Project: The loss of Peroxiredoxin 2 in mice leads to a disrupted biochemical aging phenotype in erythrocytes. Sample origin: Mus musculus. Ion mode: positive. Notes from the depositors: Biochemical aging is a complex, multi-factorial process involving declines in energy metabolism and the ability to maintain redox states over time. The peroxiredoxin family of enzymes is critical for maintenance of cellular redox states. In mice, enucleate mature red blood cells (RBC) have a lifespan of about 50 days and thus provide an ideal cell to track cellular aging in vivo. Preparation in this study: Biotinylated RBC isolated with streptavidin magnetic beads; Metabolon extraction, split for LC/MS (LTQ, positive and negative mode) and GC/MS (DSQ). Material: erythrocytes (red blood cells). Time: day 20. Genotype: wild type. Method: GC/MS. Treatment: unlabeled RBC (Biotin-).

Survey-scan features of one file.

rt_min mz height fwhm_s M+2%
3.31 89.1 1.1e6 2 5
3.31 204.2 3.9e5 1 -
3.31 59.1 3.8e5 2 -
3.32 191.7 3.5e5 1 -
3.35 143.1 4.2e5 1 -
3.37 146.2 9.8e5 2 -
3.37 147.1 8.9e6 1 8
3.37 203.2 1.1e6 1 8
3.37 66.0 1.1e6 1 -
3.37 131.1 4.6e5 1 -
3.37 114.1 4.0e5 1 -
3.37 145.3 3.3e5 1 -
3.38 146.0 4.7e5 2 -
3.38 170.1 4.0e5 1 -
3.39 58.1 1.0e7 1 -
3.39 101.1 7.7e6 1 -
3.39 86.1 3.7e6 1 -
3.40 56.1 9.4e5 2 -
3.40 57.1 4.9e5 2 -
3.41 73.0 2.6e7 1 26
3.41 70.0 2.0e7 1 17
3.41 144.1 1.2e7 1 4
3.41 159.1 7.6e6 1 4
3.41 116.1 5.4e6 1 6
3.41 102.1 4.4e6 1 4
3.41 69.1 3.5e6 1 -
3.41 158.1 2.4e6 1 -
3.41 59.1 2.0e6 1 -
3.41 143.3 1.2e6 2 -
3.41 100.1 1.1e6 1 -
3.41 68.1 8.6e5 1 -
3.41 55.1 6.2e5 2 -
3.41 142.4 6.0e5 1 -
3.41 157.3 6.0e5 1 -
3.41 60.1 5.5e5 1 -
3.41 131.1 4.8e5 1 -
3.41 61.1 4.8e5 1 -
3.41 54.1 3.7e5 2 -
3.42 143.0 1.0e6 1 -
3.42 64.4 5.0e5 2 -
3.45 130.1 3.9e6 1 4
3.45 158.2 5.6e5 1 -
3.49 173.2 1.1e6 1 -
3.49 99.1 1.0e6 1 -
3.49 171.8 4.2e5 1 -
3.50 174.1 2.2e7 1 7
3.50 100.0 1.6e7 1 4
3.50 73.0 1.6e7 1 -
3.50 59.1 5.4e6 1 4
3.50 86.1 2.9e6 1 7
3.50 130.1 2.0e6 1 -
3.50 189.2 9.4e5 1 -
3.50 172.7 9.1e5 1 -
3.50 117.1 8.6e5 1 -
3.50 131.1 7.3e5 1 -
3.50 58.1 6.8e5 1 -
3.50 98.5 5.4e5 1 -
3.50 114.1 5.3e5 2 -
3.50 116.1 4.3e5 1 -
3.50 85.1 4.1e5 2 -
3.50 115.1 3.7e5 1 -
3.50 190.2 3.7e5 1 -
3.52 56.1 1.3e7 1 -
3.52 71.1 6.3e6 1 -
3.52 113.1 4.7e6 1 -
3.52 70.1 2.5e6 1 -
3.52 54.1 7.7e5 1 -
3.52 112.1 6.1e5 1 -
3.53 163.1 1.5e6 1 13
3.55 171.1 4.9e6 1 -
3.55 170.1 4.8e5 1 -
3.55 78.1 4.1e5 1 -
3.55 157.0 9.5e5 2 -
3.55 64.2 4.6e5 2 -
3.56 143.1 4.3e6 1 -
3.56 173.2 6.1e5 2 8
3.56 54.1 3.3e5 1 -
3.56 73.0 7.6e7 1 3
3.56 144.1 7.2e7 1 4
3.56 158.1 2.1e7 1 4
3.56 59.1 1.0e7 1 4
3.56 70.1 4.8e6 1 -
3.56 102.1 4.3e6 1 4
3.56 100.1 3.4e6 1 -
3.56 71.9 3.2e6 1 -
3.56 157.2 2.6e6 2 -
3.56 58.1 2.2e6 1 -
3.56 141.9 2.0e6 1 -
3.56 57.1 1.9e6 1 -
3.56 56.1 1.9e6 1 -
3.56 86.1 1.9e6 1 -
3.56 98.1 1.8e6 1 -
3.56 114.1 1.8e6 1 -
3.56 71.1 1.6e6 1 -
3.56 156.2 1.3e6 1 -
3.56 55.1 1.2e6 1 -
3.56 84.1 1.0e6 1 -
3.56 64.6 9.6e5 1 -
3.56 101.1 9.0e5 1 -
3.56 99.3 8.4e5 2 -
3.56 128.1 6.7e5 1 -
3.56 116.1 6.2e5 1 -
3.56 87.1 5.6e5 1 -
3.56 141.1 5.4e5 1 -
3.56 69.1 5.4e5 2 -
3.56 130.2 5.3e5 1 -
3.56 115.1 4.8e5 1 -
3.56 68.1 4.2e5 1 -
3.56 85.1 3.8e5 2 -
3.64 75.0 8.7e5 4 -
3.66 87.1 3.6e6 1 -
3.66 58.1 2.9e6 1 -
3.66 74.1 7.7e5 2 -
3.66 55.1 4.9e5 2 -
3.66 72.1 4.3e6 1 -
3.67 73.0 6.4e6 1 -
3.67 130.1 4.4e6 1 5
3.67 158.1 9.4e5 1 -
3.67 59.1 7.3e5 1 8
3.70 281.1 1.7e6 1 18
3.70 86.1 1.1e7 1 -
3.70 58.1 1.5e6 1 -
3.70 85.2 7.6e5 2 -
3.70 56.1 6.7e5 1 -
3.70 57.2 4.4e5 1 -
3.70 70.0 3.5e5 1 -
3.71 84.3 3.9e5 2 -
3.72 205.0 4.4e5 3 -
3.72 221.1 7.8e6 1 11
3.72 73.0 7.7e6 1 -
3.72 133.1 7.6e5 1 13
3.72 263.2 7.5e5 1 -
3.72 205.2 5.9e5 2 -
3.72 220.1 4.9e5 1 -
3.72 189.1 4.4e5 1 -
3.72 191.1 4.0e5 2 -
3.72 219.3 3.4e5 1 -
3.72 262.2 3.3e5 1 -
3.88 115.1 2.4e6 2 -
3.88 100.1 5.9e5 2 8
3.89 71.1 4.4e5 1 -
3.89 114.4 4.0e5 1 -
3.89 58.1 1.6e7 1 -
3.89 86.1 6.3e6 1 1
3.89 72.1 4.5e6 1 -
3.89 183.1 2.7e6 1 1
3.89 56.1 2.7e6 1 -
3.89 69.0 2.5e6 1 -
3.89 126.0 2.0e6 1 2
3.89 85.2 1.4e6 1 -
3.89 57.1 1.2e6 1 -
3.89 169.1 8.9e5 1 4
3.89 78.0 8.8e5 1 -
3.89 70.1 8.3e5 1 -
3.89 198.2 7.7e5 1 -
3.89 84.2 4.3e5 1 -
3.90 281.2 3.7e5 2 18
3.96 157.0 4.2e5 2 -
3.96 75.0 8.8e5 1 -
3.96 129.0 3.9e5 1 -
4.03 72.1 2.8e6 1 -
4.03 86.1 1.1e6 1 -
4.03 126.1 1.1e6 1 -
4.03 58.1 8.1e5 1 -
4.03 56.1 5.2e5 1 -
4.08 146.2 1.8e6 1 -
4.08 266.2 1.6e6 1 11
4.08 72.1 1.4e6 1 -
4.08 221.1 8.6e5 1 -
4.08 133.0 7.1e5 1 -
4.08 150.1 6.3e5 1 -
4.08 130.4 5.5e5 1 -
4.08 145.3 5.4e5 2 -
4.08 117.1 4.5e5 1 -
4.09 73.0 2.2e7 1 5
4.09 147.1 1.6e7 1 8
4.09 262.2 3.5e6 1 15
4.09 174.1 3.5e6 1 9
4.09 151.1 3.2e6 1 7
4.09 77.0 2.8e6 1 3
4.09 100.0 1.9e6 1 6
4.09 131.1 1.2e6 1 -
4.09 145.5 9.9e5 2 -
4.09 59.1 6.0e5 1 -
4.09 158.1 5.5e5 1 -
4.09 168.1 5.3e5 1 29
4.09 71.1 4.5e5 2 -
4.09 115.1 4.3e5 1 -
4.09 76.1 3.9e5 1 -
4.09 132.1 3.8e5 1 -
4.09 135.1 3.5e5 1 -
4.16 207.1 1.3e6 2 15
4.22 86.2 8.9e5 1 4
4.27 72.2 3.6e5 2 -
4.32 207.1 1.3e6 1 14
4.34 174.1 7.6e5 1 -
4.34 130.1 6.9e5 1 -
4.37 73.0 3.1e7 1 12
4.37 147.1 2.5e7 1 8
4.37 117.0 2.1e7 1 4
